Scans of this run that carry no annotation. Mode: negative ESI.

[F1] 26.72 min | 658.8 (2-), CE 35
599.3 [33.7]
635.7 [100.0]
1094.3 [4.2]
1226.3 [19.1]
1227.4 [8.8]

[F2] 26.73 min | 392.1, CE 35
271.0 [100.0]
272.0 [12.0]

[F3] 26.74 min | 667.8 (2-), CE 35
621.8 [36.3]
644.4 [100.0]
645.1 [28.0]
1244.3 [3.2]

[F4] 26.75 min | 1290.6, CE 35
595.8 [5.8]
693.3 [4.9]
694.1 [5.1]
734.3 [6.4]
736.9 [5.7]
788.2 [4.0]
949.7 [5.3]
995.6 [9.0]
1064.2 [23.9]
1065.2 [14.1]
1066.2 [14.8]
1069.2 [4.8]
1094.1 [4.5]
1124.5 [5.0]
1126.3 [10.4]
1127.5 [14.8]
1129.5 [8.7]
1149.3 [5.7]
1156.4 [23.4]
1157.2 [5.4]
1158.5 [4.9]
1204.0 [11.6]
1216.3 [4.3]
1226.2 [10.9]
1241.9 [26.0]
1242.8 [9.7]
1243.6 [10.7]
1246.9 [6.3]
1250.5 [24.2]
1251.4 [10.1]
1252.9 [5.4]
1263.6 [11.6]
1268.4 [100.0]
1269.3 [88.9]
1270.4 [72.8]
1271.5 [12.1]

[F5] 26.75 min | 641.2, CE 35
433.4 [5.4]
465.2 [3.7]
477.3 [15.5]
478.4 [5.4]
479.2 [21.5]
480.2 [3.3]
509.8 [3.6]
519.2 [3.3]
551.3 [3.3]
579.3 [3.1]
581.1 [3.9]
593.0 [7.1]
594.0 [13.6]
595.0 [100.0]
596.0 [8.1]
596.8 [5.4]
618.8 [3.5]
621.1 [11.6]
622.5 [5.4]
623.4 [5.3]

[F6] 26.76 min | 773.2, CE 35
300.3 [3.1]
301.0 [30.0]
302.0 [4.2]
328.1 [5.4]
565.2 [9.1]
609.1 [15.8]
610.1 [5.3]
662.1 [8.1]
725.2 [4.1]
726.9 [100.0]
728.3 [6.3]

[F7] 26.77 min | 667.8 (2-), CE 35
621.8 [27.9]
644.6 [100.0]

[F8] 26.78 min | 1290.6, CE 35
633.9 [3.5]
733.0 [5.1]
752.1 [4.3]
896.0 [3.9]
932.3 [6.2]
938.9 [5.3]
1048.1 [4.8]
1064.2 [12.3]
1065.3 [12.4]
1066.3 [20.1]
1069.4 [6.7]
1098.9 [5.8]
1114.1 [4.0]
1126.4 [11.3]
1127.1 [6.8]
1128.2 [17.7]
1156.3 [14.7]
1157.5 [5.2]
1159.4 [7.3]
1163.1 [6.1]
1175.4 [5.4]
1183.2 [5.9]
1192.2 [3.9]
1193.5 [3.5]
1226.2 [3.6]
1241.1 [8.4]
1242.3 [61.0]
1243.7 [17.6]
1245.6 [7.4]
1266.0 [9.3]
1268.5 [100.0]
1269.5 [36.6]
1270.5 [30.5]
1271.3 [25.6]
1272.6 [13.1]
1274.3 [4.4]

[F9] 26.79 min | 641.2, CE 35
433.1 [7.6]
461.3 [3.6]
477.2 [11.9]
479.2 [24.0]
480.1 [7.1]
493.4 [3.6]
510.0 [6.5]
519.2 [4.5]
520.0 [4.2]
524.6 [3.6]
572.3 [5.0]
593.0 [7.3]
593.9 [20.0]
595.1 [100.0]
595.9 [3.4]
596.6 [4.0]
597.3 [15.2]
618.5 [14.3]
621.1 [15.2]
622.0 [9.0]
623.2 [14.5]
624.3 [5.0]

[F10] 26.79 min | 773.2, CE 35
301.0 [53.4]
302.0 [8.5]
565.1 [8.2]
608.2 [3.1]
609.1 [15.4]
611.2 [3.0]
643.1 [3.6]
662.2 [15.7]
725.9 [9.9]
727.0 [100.0]
728.3 [4.5]
729.2 [4.5]
748.8 [5.4]
753.0 [3.4]
754.1 [3.6]

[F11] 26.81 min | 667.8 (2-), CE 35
621.8 [29.1]
644.6 [100.0]

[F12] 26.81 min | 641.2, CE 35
433.1 [3.4]
477.2 [4.1]
478.5 [3.6]
479.2 [12.3]
510.1 [3.0]
593.0 [7.1]
593.9 [12.9]
595.0 [100.0]
597.0 [3.6]
618.4 [15.7]
622.6 [3.3]
623.4 [5.9]

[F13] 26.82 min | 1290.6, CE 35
493.1 [6.0]
551.0 [6.2]
596.4 [7.1]
689.7 [14.4]
733.4 [11.7]
752.4 [5.9]
794.9 [6.0]
820.1 [6.4]
960.8 [8.2]
983.6 [6.9]
1064.2 [17.4]
1066.2 [23.6]
1067.1 [10.9]
1090.5 [10.2]
1109.7 [6.4]
1126.4 [13.9]
1139.3 [12.6]
1144.6 [7.4]
1156.4 [6.0]
1193.3 [6.6]
1211.3 [7.9]
1224.7 [13.4]
1228.4 [9.2]
1242.4 [100.0]
1243.4 [24.6]
1244.2 [20.3]
1246.9 [22.3]
1250.4 [10.4]
1253.1 [14.6]
1258.9 [7.1]
1268.4 [92.5]
1269.5 [50.5]
1270.4 [37.0]
1271.3 [33.9]
1272.5 [6.0]
1273.7 [6.7]

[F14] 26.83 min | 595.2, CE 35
271.0 [8.4]
433.1 [100.0]
434.0 [7.4]
457.0 [5.4]

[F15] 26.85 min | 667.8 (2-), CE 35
621.8 [25.5]
644.6 [100.0]

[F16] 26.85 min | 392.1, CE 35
271.0 [100.0]
272.0 [13.6]

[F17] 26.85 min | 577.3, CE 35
178.9 [18.8]
221.0 [5.0]
250.7 [4.7]
323.1 [5.3]
340.8 [100.0]
433.0 [15.0]
434.2 [3.9]
530.1 [6.6]
530.7 [19.2]
531.9 [3.4]

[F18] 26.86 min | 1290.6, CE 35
538.3 [27.9]
733.3 [25.9]
734.3 [15.7]
834.1 [22.0]
854.9 [9.4]
856.0 [12.0]
861.2 [9.7]
893.2 [9.7]
936.4 [10.5]
1041.1 [14.3]
1048.5 [10.9]
1065.3 [19.2]
1066.4 [54.8]
1067.1 [11.0]
1067.9 [14.2]
1069.1 [17.4]
1070.6 [9.5]
1091.1 [15.2]
1139.4 [9.6]
1151.8 [9.3]
1159.7 [9.4]
1181.5 [14.6]
1193.1 [15.7]
1215.7 [13.2]
1231.2 [15.2]
1240.4 [11.7]
1242.4 [42.1]
1243.5 [40.6]
1244.5 [32.9]
1246.4 [21.0]
1250.6 [14.6]
1251.4 [17.3]
1254.8 [13.7]
1268.6 [100.0]
1269.5 [27.3]
1271.6 [24.5]

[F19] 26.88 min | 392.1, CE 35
271.0 [100.0]
272.0 [11.9]

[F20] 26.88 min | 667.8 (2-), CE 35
621.6 [22.5]
622.2 [6.6]
644.6 [100.0]

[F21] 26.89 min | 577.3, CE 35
178.8 [19.9]
221.0 [5.1]
250.6 [6.4]
280.9 [3.7]
306.0 [6.6]
323.0 [6.0]
340.8 [100.0]
341.9 [3.9]
433.1 [18.3]
434.1 [3.1]
529.9 [3.1]
530.8 [28.1]
532.0 [4.1]

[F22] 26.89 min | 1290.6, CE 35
538.3 [10.9]
671.4 [8.1]
689.2 [14.5]
708.9 [9.0]
733.3 [100.0]
739.7 [7.1]
763.8 [10.4]
867.1 [17.1]
905.4 [6.8]
909.2 [10.7]
910.0 [7.9]
946.6 [8.7]
979.4 [13.6]
988.9 [8.7]
1040.8 [14.4]
1066.4 [9.0]
1083.9 [9.3]
1090.4 [24.9]
1091.5 [7.6]
1100.4 [11.1]
1141.3 [9.8]
1150.1 [16.7]
1157.5 [7.5]
1181.2 [9.9]
1206.5 [8.1]
1209.5 [7.1]
1214.7 [8.1]
1228.0 [8.7]
1242.3 [37.2]
1243.2 [12.1]
1252.2 [10.4]
1254.5 [10.9]
1268.4 [54.0]
1269.8 [45.1]
1270.5 [27.1]
1272.4 [26.0]

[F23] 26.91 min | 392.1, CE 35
271.0 [100.0]
272.0 [13.4]

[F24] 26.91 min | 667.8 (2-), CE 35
620.1 [3.2]
621.8 [29.2]
643.9 [4.8]
644.6 [100.0]
1244.3 [3.1]

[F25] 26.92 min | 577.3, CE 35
178.9 [19.7]
221.1 [5.4]
250.7 [4.8]
306.1 [11.7]
323.0 [6.1]
340.8 [100.0]
433.0 [19.0]
434.2 [3.2]
530.2 [6.2]
530.8 [16.3]

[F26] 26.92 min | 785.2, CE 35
271.1 [55.2]
391.9 [100.0]
738.8 [3.6]

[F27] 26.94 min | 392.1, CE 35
271.0 [100.0]
272.0 [14.4]

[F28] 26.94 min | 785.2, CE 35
271.0 [64.0]
391.9 [100.0]

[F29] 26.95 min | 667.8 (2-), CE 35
620.2 [3.2]
621.6 [21.2]
622.2 [5.9]
644.6 [100.0]

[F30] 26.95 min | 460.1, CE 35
414.0 [100.0]

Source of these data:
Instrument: Thermo Scientific LTQ FT
